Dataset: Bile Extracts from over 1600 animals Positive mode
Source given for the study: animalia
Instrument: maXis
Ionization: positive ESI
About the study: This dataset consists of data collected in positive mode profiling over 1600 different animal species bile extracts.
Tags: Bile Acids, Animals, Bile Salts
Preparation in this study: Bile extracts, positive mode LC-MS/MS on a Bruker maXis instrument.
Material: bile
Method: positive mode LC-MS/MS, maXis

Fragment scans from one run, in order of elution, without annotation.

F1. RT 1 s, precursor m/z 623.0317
strong (>30%): 477.991 540.007 558.016 623.032
medium (5-30%): 269.936 289.941 290.929 331.953 351.959 353.956 393.970 395.965 413.980 415.974 455.986 457.984 475.992 478.986 541.009 559.028
weak (<5%): 287.950 291.938 309.953 311.945 329.958 333.952 349.965 352.947 373.964 391.976 416.959 494.004 602.031

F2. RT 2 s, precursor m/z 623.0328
strong (>30%): 477.991 540.007 558.016 623.033
medium (5-30%): 287.948 289.943 290.924 331.952 351.956 353.955 393.970 395.969 413.977 415.971 455.988 457.983 475.994 478.983 541.007
weak (<5%): 125.989 269.937 291.938 309.952 311.944 329.955 333.946 349.964 373.963 391.977 559.016

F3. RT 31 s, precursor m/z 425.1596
strong (>30%): 203.051 245.099
medium (5-30%): 201.075 205.077 238.072 246.101 256.074
weak (<5%): 142.052 159.030 184.980 192.069 202.076 204.054 210.070 243.084 245.020 274.092

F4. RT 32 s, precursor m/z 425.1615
strong (>30%): 203.050 245.098
medium (5-30%): 201.072 205.072 238.065 246.103
weak (<5%): 97.026 136.042 204.055 206.006 226.068 230.140 239.074 256.084 263.098 274.091

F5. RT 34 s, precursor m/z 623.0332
strong (>30%): 477.990 540.006 558.015 623.032
medium (5-30%): 269.936 287.947 289.944 291.941 331.949 333.948 351.957 353.956 393.969 413.981 415.975 455.986 457.984 475.994 541.009
weak (<5%): 204.974 245.937 290.930 309.949 311.955 349.961 352.946 371.976 373.970 391.970 394.980 395.972 476.996 478.979 541.996 559.009

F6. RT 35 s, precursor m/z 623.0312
strong (>30%): 477.991 540.005 558.018 623.034
medium (5-30%): 289.946 291.941 331.956 351.960 353.955 373.960 393.968 395.969 413.974 415.972 416.961 455.985 456.988 457.985 475.994 478.998 541.005
weak (<5%): 125.992 243.942 245.932 274.931 290.928 309.944 329.960 333.953 349.964 391.978 394.967 478.952 559.029 602.006

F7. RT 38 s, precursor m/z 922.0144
strong (>30%): 922.014
weak (<5%): 104.085 221.020 245.088 262.072 314.060 317.862 341.943 411.141 493.077 564.008 635.080 650.296 790.015

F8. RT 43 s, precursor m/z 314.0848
strong (>30%): 180.087
medium (5-30%): 181.091 296.081 314.081
weak (<5%): 109.080 114.065 128.041 138.057 140.072 143.022 149.050 152.082 156.013 169.949 180.037 192.025 195.114 212.995 224.050 224.072 228.108 244.125 245.094 272.138 278.057 279.039 295.996 296.045 298.077

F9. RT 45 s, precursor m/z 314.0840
strong (>30%): 180.088
medium (5-30%): 181.085 296.073 314.088
weak (<5%): 108.074 110.034 110.057 137.051 142.054 144.058 162.027 163.048 164.080 170.148 180.022 194.977 200.026 224.057 266.073 312.087

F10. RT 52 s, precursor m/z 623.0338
strong (>30%): 477.991 540.006 558.018 623.034
medium (5-30%): 125.991 289.943 290.929 331.954 351.959 353.953 393.970 395.966 413.975 415.971 455.985 457.988 475.992 478.986 541.008
weak (<5%): 269.937 287.950 291.938 309.951 311.943 329.957 333.944 349.960 352.943 373.964 559.017

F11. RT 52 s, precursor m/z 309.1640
strong (>30%): 180.083
medium (5-30%): 97.034 99.949 111.033 114.069 116.015 122.060 128.071 136.063 153.038 162.061 164.111 176.099 185.037 186.018 192.066 194.109 212.126 225.126 238.094 244.099 273.145 274.125 275.110 290.117
weak (<5%): 136.027 203.098

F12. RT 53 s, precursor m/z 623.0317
strong (>30%): 477.989 540.004 558.015 623.032
medium (5-30%): 289.943 290.926 331.952 351.958 353.959 393.968 413.978 415.972 455.985 457.981 475.992 478.981 541.009
weak (<5%): 204.974 269.932 287.946 291.939 309.953 329.960 333.949 349.962 371.973 373.961 395.970 411.979 559.018

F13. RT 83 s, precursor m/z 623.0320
strong (>30%): 477.989 540.005 558.016 623.032
medium (5-30%): 289.943 290.926 291.936 331.953 333.949 351.960 353.951 373.962 393.970 413.978 415.973 455.987 457.984 475.994 478.991 541.011
weak (<5%): 125.992 245.935 248.981 274.930 287.945 309.951 311.947 329.952 349.966 352.938 391.975 395.965 411.973 414.971 559.026

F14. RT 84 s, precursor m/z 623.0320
strong (>30%): 477.989 540.007 558.016 623.032
medium (5-30%): 287.946 289.945 290.925 331.952 351.959 373.964 393.970 413.978 415.972 455.988 457.986 475.994 541.011
weak (<5%): 125.991 269.935 274.930 291.940 309.953 329.959 333.950 349.964 352.949 353.950 371.964 395.962 411.982 416.953 478.988

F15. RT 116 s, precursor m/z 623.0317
strong (>30%): 477.988 540.005 558.017 623.031
medium (5-30%): 289.942 331.951 351.960 353.956 393.967 413.974 415.972 455.985 457.983 475.993 478.987 541.008
weak (<5%): 125.990 245.937 247.930 269.933 274.934 287.946 290.927 291.934 309.952 311.947 329.959 333.947 349.961 352.944 373.965 391.977 395.968 411.980 559.018 602.020

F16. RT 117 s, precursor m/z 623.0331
strong (>30%): 477.991 540.005 558.017 623.031
medium (5-30%): 287.946 289.943 290.925 329.958 331.953 351.958 393.970 413.977 415.969 455.987 457.983 475.993 541.008 559.020
weak (<5%): 125.991 267.943 269.935 291.934 333.949 349.962 353.957 373.965 391.969 395.967 476.994 478.979 494.003

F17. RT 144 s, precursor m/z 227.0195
strong (>30%): 172.005 192.981
medium (5-30%): 98.059 100.071 111.985 153.997 154.074 165.074 184.038 186.086 193.990 210.992 227.023

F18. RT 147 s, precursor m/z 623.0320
strong (>30%): 477.989 540.005 558.018 623.032
medium (5-30%): 287.945 289.938 331.953 351.957 352.947 353.954 373.962 393.970 413.973 415.975 455.986 457.983 475.995 541.012
weak (<5%): 125.992 168.004 269.937 290.932 291.939 311.947 329.956 333.950 349.964 371.969 395.967 411.979 478.988 494.007 559.015

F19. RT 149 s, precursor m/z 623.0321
strong (>30%): 477.988 540.006 558.018 623.030
medium (5-30%): 289.943 291.939 331.957 351.958 353.955 393.970 395.967 413.976 415.974 455.987 457.978 475.992 541.009
weak (<5%): 125.992 269.937 287.947 290.928 311.945 329.960 333.947 349.964 352.942 373.956 416.960 478.987 559.021

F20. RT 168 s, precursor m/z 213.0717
strong (>30%): 167.061 185.069
medium (5-30%): 140.049 154.072 186.070 187.121 211.130
weak (<5%): 95.062 122.065 167.094 168.061 195.058

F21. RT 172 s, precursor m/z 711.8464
strong (>30%): 169.099 316.148 342.132 360.130 413.164
medium (5-30%): 130.049 141.099 219.093 240.128 241.076 252.130 270.138 298.148 317.156 324.117 332.135 337.187 338.156 343.085 343.128 375.122 388.976 394.201 408.213 414.161 414.199 431.124 431.170 432.176 438.221 484.109 484.240 485.236 509.271 677.365 678.395

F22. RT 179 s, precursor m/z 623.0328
strong (>30%): 477.989 540.006 558.017 623.031
medium (5-30%): 125.992 287.944 289.942 331.952 333.947 351.959 353.957 393.968 413.976 415.973 455.988 457.990 475.995 541.005
weak (<5%): 204.976 269.934 290.926 291.938 309.958 311.947 329.959 349.961 352.943 373.964 395.969 478.980 559.017 602.020

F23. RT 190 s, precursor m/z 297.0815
strong (>30%): 225.041 267.000 283.029
medium (5-30%): 164.071 226.037 227.033 247.014 248.987 265.000 265.019 268.003 268.993 281.049 282.962 284.028 284.998 285.025
weak (<5%): 97.030 119.979 138.029 146.091 182.076 208.030 218.089 227.010 228.994 239.094 249.986 250.111 250.980 254.113 259.997 266.020 282.056 287.024 290.989

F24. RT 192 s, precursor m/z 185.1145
strong (>30%): 167.054 169.034
medium (5-30%): 133.012 151.020 153.013 168.064 170.032 171.032
weak (<5%): 95.045 103.052 134.013 149.043 150.978 168.985 183.083

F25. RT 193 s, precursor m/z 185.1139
strong (>30%): 167.059 169.034
medium (5-30%): 133.008 137.089 142.083 149.015 149.042 151.024 170.040 171.024 175.056

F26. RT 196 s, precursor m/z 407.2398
strong (>30%): 407.240
medium (5-30%): 98.099 130.059 137.050 138.043 139.058 140.005 144.088 148.079 161.098 183.065 184.116 187.113 195.080 210.126 216.118 221.059 223.070 225.108 241.071 249.113 258.111 261.155 285.183 311.078 367.152 389.190 399.111
weak (<5%): 119.075 136.078 167.061 181.033 182.050 274.149 278.081 314.100

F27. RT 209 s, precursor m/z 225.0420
strong (>30%): 225.042
medium (5-30%): 191.000 207.033 209.011
weak (<5%): 169.035 171.015 189.023 192.001 192.985 196.975 206.979 208.029 210.015 211.004 214.987

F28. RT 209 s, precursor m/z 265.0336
strong (>30%): 132.081 178.086
medium (5-30%): 103.053 105.067 130.067 133.072 179.090 225.040 227.030
weak (<5%): 117.056 119.073 120.084 121.068 131.047 131.067 156.077 175.113 207.022 210.034 220.135 224.091 225.004 226.046 228.039 229.026

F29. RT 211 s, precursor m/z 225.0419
strong (>30%): 225.043
medium (5-30%): 191.000 207.031 209.012
weak (<5%): 130.065 131.087 133.082 135.098 139.073 155.056 158.972 166.992 169.031 171.022 178.210 180.083 185.062 190.020 191.997 192.981 193.990 207.065 208.139 208.978 209.070 210.019 216.006

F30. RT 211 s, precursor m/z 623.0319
strong (>30%): 477.989 540.006 558.018 623.032
medium (5-30%): 269.934 289.944 331.954 351.957 393.971 413.975 415.969 455.988 457.981 475.993 478.989 541.008
weak (<5%): 287.951 291.939 309.952 333.951 353.950 373.962 391.972 395.967 559.025

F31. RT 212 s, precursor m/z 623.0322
strong (>30%): 477.990 540.007 558.016 623.032
medium (5-30%): 289.945 291.936 331.953 351.956 393.969 413.978 415.973 455.987 475.995 478.995 541.008
weak (<5%): 125.992 245.934 269.937 274.937 287.945 290.924 311.948 333.951 353.956 373.964 395.966 411.982 457.980 559.021

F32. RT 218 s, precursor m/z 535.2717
strong (>30%): 335.235 337.250 460.249 462.264 463.268
medium (5-30%): 126.022 148.004 159.114 199.146 208.063 209.133 213.161 227.143 228.147 253.158 317.225 319.240 336.238 338.253 353.243 354.249 461.254 464.263 478.259 479.263 480.263 484.246 496.270 500.215 501.214 518.223 519.227
weak (<5%): 211.148 225.164 227.182 516.211

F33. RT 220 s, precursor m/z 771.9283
strong (>30%): 478.260 496.271 497.274 514.281
medium (5-30%): 335.235 336.239 353.245 460.249 461.253 462.260 479.263 480.264 498.272 515.284 516.283
weak (<5%): 317.226 371.257 378.171 499.275

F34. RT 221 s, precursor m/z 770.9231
strong (>30%): 478.260 496.271 514.281
medium (5-30%): 335.235 353.246 460.249 461.254 479.264 480.264 497.274 498.272 515.284
weak (<5%): 336.238 371.257 378.171 462.256 516.281

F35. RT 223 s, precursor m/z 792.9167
strong (>30%): 462.265 480.276
medium (5-30%): 337.250 463.269 464.267 481.279 498.287 500.214 554.245
weak (<5%): 319.241 338.254 482.276 499.290 501.215 516.298 518.227 536.235

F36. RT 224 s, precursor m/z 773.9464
strong (>30%): 462.265 480.276
medium (5-30%): 337.251 463.269 464.266 481.279 498.286 499.291 516.297
weak (<5%): 319.240 338.255 482.278 500.288 517.299

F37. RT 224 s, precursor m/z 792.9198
strong (>30%): 462.265 463.270 480.277
medium (5-30%): 337.251 464.268 481.278 498.289 500.219 554.241
weak (<5%): 126.022 208.061 319.238 338.253 465.275 482.279 499.289 501.212 516.295 518.222 519.227 536.225 555.246

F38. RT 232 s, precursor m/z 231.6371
strong (>30%): 126.022
medium (5-30%): 95.087 105.068 107.090 108.010 109.098 119.052 128.006 131.086 132.093 145.097 155.088 157.100 158.112 159.113 160.120 167.086 169.103 171.119 172.123 173.134 175.149 181.101 183.114 185.124 198.135 199.145 201.165 203.166 210.138 211.139 213.164 215.176 225.155 226.170 227.176

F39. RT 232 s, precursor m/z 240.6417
strong (>30%): 126.021
medium (5-30%): 105.069 107.083 108.012 119.085 131.083 133.102 143.082 145.101 157.099 159.117 169.101 171.109 173.132 183.117 185.132 187.145 195.115 197.137 198.140 199.147 201.163 209.131 211.149 213.163 225.163 227.176 237.161 238.164
weak (<5%): 95.084 128.018 135.115 155.087 184.114 214.172 222.138

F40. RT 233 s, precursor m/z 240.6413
strong (>30%): 126.022
medium (5-30%): 105.071 108.012 119.085 143.082 145.103 146.098 147.117 157.100 159.116 169.099 170.105 171.118 181.098 183.117 185.126 197.132 198.137 199.145 201.157 209.130 211.151 213.163 227.141 227.175 237.160
weak (<5%): 131.086 133.102 155.085 158.105 161.130 173.133 187.144 195.117 196.126 225.168
